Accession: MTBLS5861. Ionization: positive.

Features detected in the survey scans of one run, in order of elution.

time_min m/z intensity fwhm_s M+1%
9.22 739.5519 4.7e4 13 -
9.22 618.5148 4.2e4 10 -
9.22 619.5242 2.9e4 17 -
9.22 850.5810 2.3e4 8 -
9.22 595.5309 2.3e4 20 -
9.25 651.5342 1.6e5 12 38
9.25 534.4913 6.3e4 14 -
9.25 701.5124 6.2e4 12 -
9.25 792.6331 5.0e4 10 55
9.25 713.5651 4.4e4 10 73
9.25 540.5019 4.0e4 19 55
9.25 727.5951 3.8e4 15 65
9.25 736.5359 3.5e4 20 -
9.25 685.5537 2.9e4 25 -
9.25 1191.7979 2.7e4 12 89
9.25 634.5431 2.3e4 29 -
9.28 487.4900 1.2e5 10 42
9.28 692.5336 9.3e4 8 34
9.28 435.2531 7.9e4 10 -
9.28 1047.7188 7.6e4 12 66
9.28 715.4934 6.9e4 9 -
9.28 669.5458 6.7e4 14 48
9.28 713.5110 6.7e4 12 -
9.28 409.3856 6.6e4 15 -
9.28 751.5699 6.6e4 30 55
9.28 502.4658 6.6e4 10 -
9.28 930.4002 6.4e4 5 -
9.28 839.6681 5.6e4 10 54
9.28 532.4774 5.5e4 9 -
9.28 675.5005 5.4e4 10 -
9.28 484.4754 5.3e4 7 -
9.28 586.5438 4.9e4 10 56
9.28 558.5042 4.8e4 14 -
9.28 857.6789 4.8e4 10 66
9.28 553.5109 4.8e4 15 -
9.28 557.4959 4.4e4 42 -
9.28 516.4808 3.6e4 17 -
9.28 854.5762 3.5e4 18 66
9.28 655.5658 3.3e4 14 -
9.28 870.6092 3.2e4 10 80
9.28 793.5688 3.2e4 27 -
9.28 937.7757 2.8e4 10 -
9.28 311.2600 2.7e4 15 -
9.28 760.5928 2.7e4 22 -
9.28 826.6359 2.5e4 9 -
9.28 717.5021 2.3e4 7 -
9.28 577.4623 2.3e4 7 -
9.28 809.6877 2.3e4 7 -
9.30 524.5123 1.9e5 10 -
9.30 412.4182 1.8e5 9 -
9.30 611.5393 1.2e5 15 -
9.30 691.5365 1.2e5 10 -
9.30 582.5125 1.1e5 10 46
9.30 570.5122 9.7e4 9 42
9.30 537.4980 8.8e4 17 -
9.30 519.4811 7.9e4 17 46
9.30 561.4719 7.4e4 9 47
9.30 676.4980 7.4e4 9 -
9.30 712.4952 7.3e4 9 -
9.30 503.4809 6.2e4 12 -
9.30 550.5223 5.7e4 19 -
9.30 638.6046 4.6e4 22 -
9.30 564.5068 4.6e4 22 -
9.30 518.4691 4.4e4 7 -
9.30 628.5755 4.2e4 9 -
9.30 533.4838 4.1e4 10 -
9.30 559.5117 4.1e4 45 -
9.30 837.5526 3.8e4 14 85
9.30 541.4489 3.2e4 9 -
9.30 568.5349 3.2e4 7 -
9.30 659.5173 2.8e4 8 -
9.30 810.6025 2.8e4 35 -
9.30 565.5070 2.7e4 10 -
9.30 857.6079 2.7e4 9 -
9.30 536.4781 2.6e4 10 -
9.30 610.5564 2.5e4 7 -
9.30 761.5904 2.4e4 93 -
9.30 327.2908 2.3e4 14 -
9.33 560.4724 9.6e4 10 -
9.33 830.5745 6.6e4 8 59
9.33 746.5735 6.1e4 14 61
9.33 357.2808 6.0e4 15 30
9.33 796.5379 5.5e4 8 50
9.33 544.5215 5.1e4 17 -
9.33 656.6019 4.6e4 12 -
9.33 459.4223 4.0e4 10 -
9.33 649.5487 3.5e4 22 -
9.33 718.5427 3.3e4 19 -
9.33 826.5491 3.2e4 14 -
9.33 736.5924 3.1e4 15 -
9.33 416.3667 3.1e4 7 -
9.33 776.5688 2.8e4 20 -
9.33 386.2891 2.7e4 7 -
9.33 388.3052 2.6e4 8 -
9.36 722.5513 1.8e5 20 48
9.36 642.4894 1.7e5 8 40
9.36 590.4602 1.2e5 10 44
9.36 337.2757 1.1e5 14 23
9.36 405.3751 1.1e5 8 30
9.36 664.6008 7.1e4 12 -
9.36 686.4768 4.5e4 17 49
9.36 750.5112 4.3e4 15 -
9.36 528.4834 4.0e4 8 -
9.36 789.5765 2.9e4 29 -
9.36 969.7443 2.7e4 13 59
9.39 740.5697 1.7e5 10 46
9.39 776.6399 1.6e5 8 47
9.39 523.5691 9.3e4 15 41
9.39 612.5424 5.8e4 15 -
9.39 724.5950 4.0e4 20 69
9.39 792.5596 3.7e4 24 -
9.39 796.5894 3.3e4 20 63
9.39 750.5448 2.6e4 7 -
9.42 618.4899 1.3e5 10 37
9.42 413.4362 1.3e5 8 -
9.42 636.5702 5.2e4 8 -
9.42 317.0638 4.9e4 15 -
9.42 739.5536 4.4e4 12 -
9.42 662.5184 2.5e4 20 -
9.42 608.5083 2.4e4 7 -
9.45 617.5184 7.7e4 12 -
9.45 368.3907 5.1e4 8 -
9.45 692.5759 3.1e4 27 -
9.45 864.5933 3.1e4 10 54
9.45 600.5614 3.0e4 23 -
9.45 628.5878 2.8e4 10 -
9.45 593.5266 2.4e4 15 -
9.47 282.2806 1.3e5 12 22
9.47 734.5738 9.9e4 10 56
9.47 726.5111 7.9e4 17 47
9.47 778.6095 7.0e4 15 46
9.47 387.3643 2.6e4 7 -
9.47 328.3229 2.5e4 7 -
9.50 568.5468 1.1e5 15 44
9.50 383.3695 9.3e4 8 38
9.50 580.5334 5.3e4 17 -
9.50 594.4529 5.1e4 8 41
9.50 1233.7296 4.8e4 8 65
9.50 768.5591 2.6e4 38 64
9.50 576.4424 2.4e4 8 -
9.53 703.8095 9.6e4 8 -
9.53 744.5579 9.4e4 10 50
9.53 704.2982 3.7e4 7 -
9.53 704.3574 3.5e4 7 -
9.53 704.2664 3.2e4 7 -
9.53 772.5880 3.2e4 23 58
9.53 704.2352 3.0e4 7 -
9.53 704.4175 3.0e4 7 -
9.53 704.4500 3.0e4 8 -
9.53 612.5736 2.9e4 20 55
9.53 704.2043 2.7e4 7 -
9.53 704.1423 2.4e4 7 -
9.53 669.5798 2.3e4 23 68
9.56 502.4651 7.7e4 15 -
9.56 738.5110 7.5e4 12 50
9.56 685.5698 6.8e4 10 46
9.56 738.5502 5.7e4 17 -
9.56 476.4599 5.5e4 10 41
9.56 725.5618 4.8e4 10 66
9.56 716.5658 4.6e4 35 -
9.56 503.4745 4.6e4 17 -
9.56 597.4918 4.3e4 12 55
9.56 774.6244 3.8e4 8 59
9.56 955.9393 3.6e4 7 -
9.56 549.5253 3.2e4 10 -
9.56 742.5407 3.1e4 12 -
9.56 818.5764 2.5e4 17 63
9.56 709.5846 2.4e4 23 -
9.58 520.5121 1.7e5 25 -
9.58 729.5944 1.2e5 13 49
9.58 565.5223 1.1e5 17 45
9.58 521.5081 9.4e4 39 -
9.58 627.5416 7.2e4 12 48
9.58 585.4914 6.3e4 22 48
9.58 425.4007 6.2e4 13 -
9.58 714.5111 6.2e4 10 -
9.58 371.3692 6.2e4 10 -
9.58 522.4969 5.8e4 13 -
9.58 637.5555 5.6e4 13 58
9.58 547.5109 5.6e4 20 -
9.58 504.4810 5.1e4 12 44
9.58 594.5113 4.2e4 12 -
9.58 816.6387 3.7e4 10 55
9.58 611.5132 3.7e4 22 52
9.58 534.5268 2.8e4 13 -
9.58 595.5176 2.7e4 10 -
9.58 529.5008 2.6e4 22 -
9.58 919.7653 2.6e4 18 62
9.58 1011.8125 2.5e4 20 65
9.61 519.5095 8.1e4 12 -
9.61 546.4979 4.1e4 20 -
9.64 738.7258 1.9e5 8 31
9.64 738.8222 1.7e5 7 -
9.64 738.7627 9.1e4 10 47
9.64 732.5980 8.2e4 17 -
9.64 648.6327 5.8e4 15 46
9.64 790.6559 4.1e4 17 59
9.64 690.5530 3.9e4 8 -
9.64 738.8561 3.7e4 7 -
9.64 445.3702 3.7e4 12 -
